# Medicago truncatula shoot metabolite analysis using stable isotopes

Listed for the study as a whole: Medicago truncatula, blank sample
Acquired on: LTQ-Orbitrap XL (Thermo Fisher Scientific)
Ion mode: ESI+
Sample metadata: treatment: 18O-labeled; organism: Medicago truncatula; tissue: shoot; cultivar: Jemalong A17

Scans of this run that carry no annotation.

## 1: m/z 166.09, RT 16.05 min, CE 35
mass      Int.
120.02    1000
149.02    54

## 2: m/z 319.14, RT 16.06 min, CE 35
mass      Int.
157.14    1000
257.15    83
259.11    77
273.07    283
274.21    92
288.36    61
296.02    67
299.32    103
300.55    72
301.16    407
302.19    163
303.17    59
310.00    143
310.80    80

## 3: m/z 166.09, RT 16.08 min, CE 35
mass      Int.
120.09    1000
121.11    95
125.88    224
144.47    60
145.28    27
149.02    61
153.20    27

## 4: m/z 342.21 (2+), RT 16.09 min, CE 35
mass      Int.
135.08    542
253.20    135
283.93    1000
296.20    147
297.89    577
307.06    149
319.51    135
322.29    285
324.21    913
325.04    207
333.15    218
473.45    308
481.56    103
594.37    104

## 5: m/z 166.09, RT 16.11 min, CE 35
mass      Int.
120.11    1000
121.07    95
125.31    29
125.93    268
144.58    75
149.00    66
153.42    34

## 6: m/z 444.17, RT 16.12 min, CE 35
mass      Int.
138.06    25
146.12    76
166.17    72
184.23    194
243.17    1000
245.12    25
303.17    21
305.11    227
306.29    98
323.01    156
424.16    400
425.54    108
426.17    975
427.14    39

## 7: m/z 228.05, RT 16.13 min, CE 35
mass      Int.
124.99    1000
182.17    26
187.05    212
209.44    71
210.14    118
211.11    22

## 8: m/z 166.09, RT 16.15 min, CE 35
mass      Int.
120.05    1000
121.07    100
125.31    21
125.93    212
144.64    49
145.71    20
149.03    67
153.15    32

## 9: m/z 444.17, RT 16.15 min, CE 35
mass      Int.
138.09    24
146.00    82
166.15    67
184.08    187
243.12    936
245.20    28
305.15    187
306.28    101
323.01    129
424.21    254
426.13    1000
427.04    38

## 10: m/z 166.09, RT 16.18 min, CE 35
mass      Int.
120.08    1000
121.11    92
125.89    282
144.74    55
149.03    59
153.17    34

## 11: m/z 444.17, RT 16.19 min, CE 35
mass      Int.
146.11    64
166.16    29
184.03    98
243.10    554
305.12    106
306.30    56
323.26    31
424.20    242
426.17    1000

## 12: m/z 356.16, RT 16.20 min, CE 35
mass      Int.
303.12    76
320.42    197
321.04    1000
336.18    22
337.48    48
338.80    803
346.82    31

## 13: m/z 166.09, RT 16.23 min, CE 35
mass      Int.
120.08    1000
149.09    43

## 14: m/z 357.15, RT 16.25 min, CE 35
mass      Int.
231.06    232
233.23    72
248.53    64
249.15    302
250.95    179
303.68    40
320.99    127
321.95    229
336.14    64
336.84    570
338.20    111
339.17    1000
340.27    99
347.57    45

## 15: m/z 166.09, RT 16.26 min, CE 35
mass      Int.
120.07    1000
149.00    37

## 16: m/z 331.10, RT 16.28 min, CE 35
mass      Int.
125.04    32
127.06    42
167.15    31
227.17    572
229.10    72
231.20    51
245.16    281
269.18    72
271.20    422
285.11    29
287.25    1000
312.57    39
313.23    96
321.64    39

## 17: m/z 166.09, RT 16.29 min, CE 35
mass      Int.
120.06    1000
148.96    47

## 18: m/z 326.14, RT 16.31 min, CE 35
mass      Int.
231.04    38
248.96    1000
307.30    48
308.78    620

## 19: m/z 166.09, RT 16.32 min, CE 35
mass      Int.
120.03    1000
149.04    41

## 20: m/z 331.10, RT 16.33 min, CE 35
mass      Int.
127.07    63
184.12    42
227.16    542
229.16    76
231.03    67
245.20    196
269.20    78
271.16    344
285.22    50
287.22    1000
311.09    63
312.55    57
313.18    171
321.98    75

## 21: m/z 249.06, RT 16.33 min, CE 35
mass      Int.
127.04    259
145.07    209
203.17    183
204.33    84
205.21    98
217.18    100
219.19    123
221.16    234
229.10    112
231.05    1000
232.11    157
234.25    80
239.91    151
240.58    92

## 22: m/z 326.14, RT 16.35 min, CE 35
mass      Int.
231.10    47
249.02    1000
266.01    21
306.21    36
307.63    44
308.37    129
309.05    439

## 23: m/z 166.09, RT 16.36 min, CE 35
mass      Int.
120.06    1000
148.99    42

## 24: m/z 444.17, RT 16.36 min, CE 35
mass      Int.
146.00    79
166.15    24
184.18    70
243.17    690
305.25    77
306.28    89
323.15    33
426.20    1000
427.12    24

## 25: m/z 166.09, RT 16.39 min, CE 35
mass      Int.
120.07    1000
149.15    36

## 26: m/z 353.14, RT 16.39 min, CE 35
mass      Int.
249.00    232
307.34    62
309.25    117
311.28    628
312.36    146
314.96    312
317.02    209
329.03    1000
330.12    229
330.85    139
333.20    45
335.01    712
336.27    51
344.41    48

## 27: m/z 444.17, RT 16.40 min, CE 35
mass      Int.
146.01    78
166.14    22
184.03    56
243.14    674
245.16    35
305.19    51
306.23    59
307.16    21
323.13    46
424.14    29
426.16    1000
427.27    26

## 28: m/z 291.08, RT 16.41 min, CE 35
mass      Int.
188.10    1000
244.96    79
273.00    785
274.31    25

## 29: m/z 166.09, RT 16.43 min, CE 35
mass      Int.
120.10    1000
124.11    20
149.10    51

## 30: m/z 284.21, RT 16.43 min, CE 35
mass      Int.
239.15    1000

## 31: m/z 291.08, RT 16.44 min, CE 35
mass      Int.
188.08    1000
245.09    73
273.02    770
274.21    29

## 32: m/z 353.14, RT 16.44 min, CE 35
mass      Int.
196.14    121
230.92    91
249.10    152
307.25    131
309.32    133
311.18    857
312.31    251
317.03    177
329.06    1000
330.04    296
330.78    144
333.15    126
335.07    788
336.93    111

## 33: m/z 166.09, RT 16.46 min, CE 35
mass      Int.
120.08    1000
148.98    54

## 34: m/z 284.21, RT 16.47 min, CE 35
mass      Int.
239.20    1000

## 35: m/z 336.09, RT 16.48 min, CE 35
mass      Int.
301.06    27
318.89    1000
326.97    35

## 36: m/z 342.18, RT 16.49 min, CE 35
mass      Int.
117.10    164
162.95    695
179.14    44
321.17    29
323.15    125
323.77    67
324.77    1000

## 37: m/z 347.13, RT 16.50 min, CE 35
mass      Int.
167.16    26
185.16    196
203.10    109
285.31    251
301.24    1000
329.23    75

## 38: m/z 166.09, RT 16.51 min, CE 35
mass      Int.
120.02    1000
148.03    24
149.08    54

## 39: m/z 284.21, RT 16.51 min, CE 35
mass      Int.
203.21    23
239.21    1000
241.26    22
266.14    44
275.13    20

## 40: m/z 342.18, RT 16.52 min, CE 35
mass      Int.
117.13    202
162.96    942
179.13    35
323.26    96
324.23    313
324.91    1000

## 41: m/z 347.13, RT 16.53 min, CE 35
mass      Int.
167.18    26
185.12    190
203.19    113
285.19    244
301.21    1000
329.14    77

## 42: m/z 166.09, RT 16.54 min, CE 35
mass      Int.
120.06    1000
148.03    21
149.00    49

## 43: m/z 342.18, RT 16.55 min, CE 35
mass      Int.
117.09    216
162.51    84
163.13    822
323.17    64
324.19    249
324.83    1000

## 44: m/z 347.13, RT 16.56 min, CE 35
mass      Int.
167.13    25
185.14    202
203.10    139
285.20    245
301.18    1000
329.22    62

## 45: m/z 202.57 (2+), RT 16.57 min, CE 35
mass      Int.
182.05    1000
184.10    31
190.76    822

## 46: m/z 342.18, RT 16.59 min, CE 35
mass      Int.
117.01    164
162.98    765
321.19    25
322.99    82
323.86    104
324.88    1000

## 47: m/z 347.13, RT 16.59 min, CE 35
mass      Int.
167.15    24
185.08    206
203.17    115
285.23    228
301.18    1000
329.14    62

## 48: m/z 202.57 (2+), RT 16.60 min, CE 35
mass      Int.
182.09    1000
184.12    32
190.78    844

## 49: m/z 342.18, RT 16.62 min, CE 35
mass      Int.
117.05    158
162.93    719
321.17    76
322.58    29
323.34    220
324.76    1000

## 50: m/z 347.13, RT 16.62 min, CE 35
mass      Int.
167.10    25
185.06    205
203.11    131
285.21    234
301.21    1000
329.21    68

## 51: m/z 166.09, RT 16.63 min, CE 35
mass      Int.
120.09    1000
148.99    52

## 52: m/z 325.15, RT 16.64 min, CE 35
mass      Int.
116.99    66
154.13    26
163.01    127
166.17    27
279.04    30
304.35    35
305.22    681
307.13    1000
308.25    29

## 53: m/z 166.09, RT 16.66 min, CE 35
mass      Int.
120.06    1000
124.05    21
149.15    47

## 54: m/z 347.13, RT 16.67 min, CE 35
mass      Int.
167.19    28
185.15    224
203.19    109
207.20    28
285.27    232
301.21    1000
303.23    22
326.10    34
327.26    72
328.59    74
329.29    113
337.64    23

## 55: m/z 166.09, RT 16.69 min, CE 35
mass      Int.
120.06    1000
124.05    23
149.05    50

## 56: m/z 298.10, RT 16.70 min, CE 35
mass      Int.
136.10    1000
163.04    43
253.11    88

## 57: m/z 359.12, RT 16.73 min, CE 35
mass      Int.
225.20    58
339.21    358
341.19    1000
342.27    25

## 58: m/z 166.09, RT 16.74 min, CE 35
mass      Int.
120.04    1000
124.10    23
149.04    55

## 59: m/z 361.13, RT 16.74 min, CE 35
mass      Int.
227.10    70
323.23    24
341.20    1000
342.32    100
343.15    931
344.09    67

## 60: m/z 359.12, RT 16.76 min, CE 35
mass      Int.
225.11    51
339.17    378
341.18    1000
342.18    45
